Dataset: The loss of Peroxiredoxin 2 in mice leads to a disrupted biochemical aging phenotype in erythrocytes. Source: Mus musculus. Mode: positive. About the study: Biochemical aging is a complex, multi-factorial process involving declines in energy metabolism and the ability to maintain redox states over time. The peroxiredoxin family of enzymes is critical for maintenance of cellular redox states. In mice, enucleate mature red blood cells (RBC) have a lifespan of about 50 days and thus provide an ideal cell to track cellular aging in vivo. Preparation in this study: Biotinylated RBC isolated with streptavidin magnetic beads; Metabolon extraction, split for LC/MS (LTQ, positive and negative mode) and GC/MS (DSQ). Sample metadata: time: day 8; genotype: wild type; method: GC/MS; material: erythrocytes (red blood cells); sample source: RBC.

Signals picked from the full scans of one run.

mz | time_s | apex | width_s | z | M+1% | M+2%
59.1 | 590 | 8.2e4 | 3 | - | - | -
204.1 | 590 | 7.0e4 | 1 | - | - | -
229.3 | 590 | 5.9e4 | 1 | - | - | -
72.1 | 591 | 1.9e5 | 2 | - | - | -
157.1 | 591 | 1.9e5 | 1 | - | - | -
133.1 | 591 | 1.6e5 | 2 | - | - | -
244.8 | 591 | 1.1e5 | 1 | - | - | -
131.1 | 591 | 1.1e5 | 1 | - | - | -
314.3 | 591 | 8.1e4 | 5 | - | - | -
125.9 | 591 | 7.4e4 | 2 | - | - | -
145.1 | 591 | 7.4e4 | 1 | - | - | -
218.2 | 591 | 6.1e4 | 2 | - | - | -
132.2 | 591 | 7.2e4 | 3 | - | - | -
244.1 | 591 | 6.2e4 | 1 | - | - | -
132.9 | 591 | 1.4e5 | 2 | - | - | -
211.0 | 591 | 9.9e4 | 2 | - | - | -
298.1 | 591 | 8.2e4 | 2 | - | - | -
300.2 | 591 | 8.2e4 | 4 | - | - | -
193.2 | 591 | 6.7e4 | 1 | - | - | -
145.6 | 591 | 5.9e4 | 2 | - | - | -
129.1 | 592 | 1.1e5 | 4 | - | - | -
317.2 | 592 | 8.4e4 | 2 | - | - | -
299.1 | 592 | 2.6e5 | 2 | - | - | -
443.2 | 592 | 1.3e5 | 1 | 1 | 22 | -
315.1 | 592 | 2.5e5 | 5 | - | - | -
209.1 | 592 | 1.4e5 | 2 | - | - | -
316.3 | 592 | 1.2e5 | 2 | - | - | -
225.2 | 592 | 6.7e4 | 1 | - | - | -
135.1 | 592 | 6.3e4 | 2 | - | - | -
190.8 | 594 | 6.8e4 | 1 | - | - | -
66.1 | 594 | 6.4e4 | 4 | - | - | -
72.7 | 595 | 1.9e5 | 1 | - | - | -
69.0 | 595 | 7.9e4 | 3 | - | - | -
207.9 | 595 | 7.0e4 | 1 | - | - | -
148.0 | 597 | 8.9e4 | 2 | - | - | -
194.0 | 598 | 6.4e4 | 2 | - | - | -
72.4 | 598 | 8.6e4 | 2 | - | - | -
237.1 | 598 | 5.8e4 | 1 | 1 | 26 | -
208.8 | 599 | 7.5e4 | 2 | - | - | -
130.5 | 600 | 6.9e4 | 1 | - | - | -
281.1 | 601 | 1.2e5 | 8 | 1 | 31 | -
316.1 | 601 | 6.6e4 | 2 | - | - | -
298.1 | 601 | 2.3e5 | 1 | - | - | -
459.1 | 601 | 2.0e5 | 1 | 1 | 27 | 9
317.2 | 601 | 1.6e5 | 1 | 1 | 12 | -
297.2 | 601 | 1.3e5 | 1 | - | - | -
193.0 | 601 | 8.6e4 | 2 | - | - | -
283.3 | 601 | 6.6e4 | 2 | - | - | -
197.1 | 601 | 6.0e4 | 2 | - | - | -
231.0 | 601 | 5.9e4 | 1 | - | - | -
99.1 | 601 | 1.9e5 | 2 | - | - | -
356.3 | 601 | 1.8e5 | 1 | - | - | -
341.1 | 601 | 1.7e5 | 1 | - | - | -
196.1 | 601 | 1.6e5 | 1 | - | - | -
144.9 | 601 | 1.5e5 | 2 | - | - | -
119.0 | 601 | 1.4e5 | 1 | - | - | -
143.2 | 601 | 1.3e5 | 1 | - | - | -
209.2 | 601 | 1.2e5 | 3 | - | - | -
129.0 | 601 | 1.1e5 | 2 | - | - | -
175.3 | 601 | 1.1e5 | 1 | - | - | -
285.1 | 601 | 1.1e5 | 1 | 1 | 25 | -
118.0 | 601 | 9.8e4 | 1 | - | - | -
329.1 | 601 | 9.2e4 | 1 | - | - | -
142.6 | 601 | 9.0e4 | 2 | - | - | -
176.2 | 601 | 8.9e4 | 2 | - | - | -
90.3 | 601 | 8.6e4 | 2 | - | - | -
342.1 | 601 | 8.4e4 | 1 | 1 | 32 | -
314.4 | 601 | 8.1e4 | 1 | - | - | -
128.1 | 601 | 8.0e4 | 2 | - | - | -
65.1 | 601 | 7.6e4 | 2 | - | - | -
205.3 | 601 | 7.4e4 | 1 | - | - | -
154.9 | 601 | 7.3e4 | 2 | - | - | -
296.3 | 601 | 7.2e4 | 1 | - | - | -
295.6 | 601 | 7.2e4 | 2 | - | - | -
161.1 | 601 | 6.1e4 | 1 | - | - | -
105.2 | 601 | 6.1e4 | 1 | - | - | -
177.0 | 601 | 5.9e4 | 1 | - | - | -
77.0 | 602 | 2.7e5 | 2 | - | - | -
116.1 | 602 | 2.7e5 | 1 | - | - | -
214.4 | 602 | 2.5e5 | 1 | - | - | -
203.2 | 602 | 2.4e5 | 1 | - | - | -
160.1 | 602 | 2.4e5 | 2 | - | - | -
191.2 | 602 | 2.2e5 | 1 | - | - | -
328.1 | 602 | 2.2e5 | 2 | - | - | -
117.0 | 602 | 2.1e5 | 2 | - | - | -
91.1 | 602 | 2.0e5 | 1 | - | - | -
126.1 | 602 | 1.9e5 | 1 | - | - | -
222.4 | 602 | 1.8e5 | 1 | - | - | -
208.1 | 602 | 1.8e5 | 3 | - | - | -
115.1 | 602 | 1.7e5 | 1 | - | - | -
124.4 | 602 | 1.5e5 | 1 | - | - | -
144.3 | 602 | 1.5e5 | 1 | - | - | -
86.2 | 602 | 1.4e5 | 1 | - | - | -
55.0 | 602 | 1.3e5 | 1 | - | - | -
93.1 | 602 | 1.3e5 | 1 | - | - | -
163.2 | 602 | 1.2e5 | 2 | - | - | -
134.1 | 602 | 1.1e5 | 2 | - | - | -
61.1 | 602 | 1.1e5 | 1 | - | - | -
174.2 | 602 | 1.1e5 | 1 | - | - | -
159.1 | 602 | 1.1e5 | 1 | - | - | -
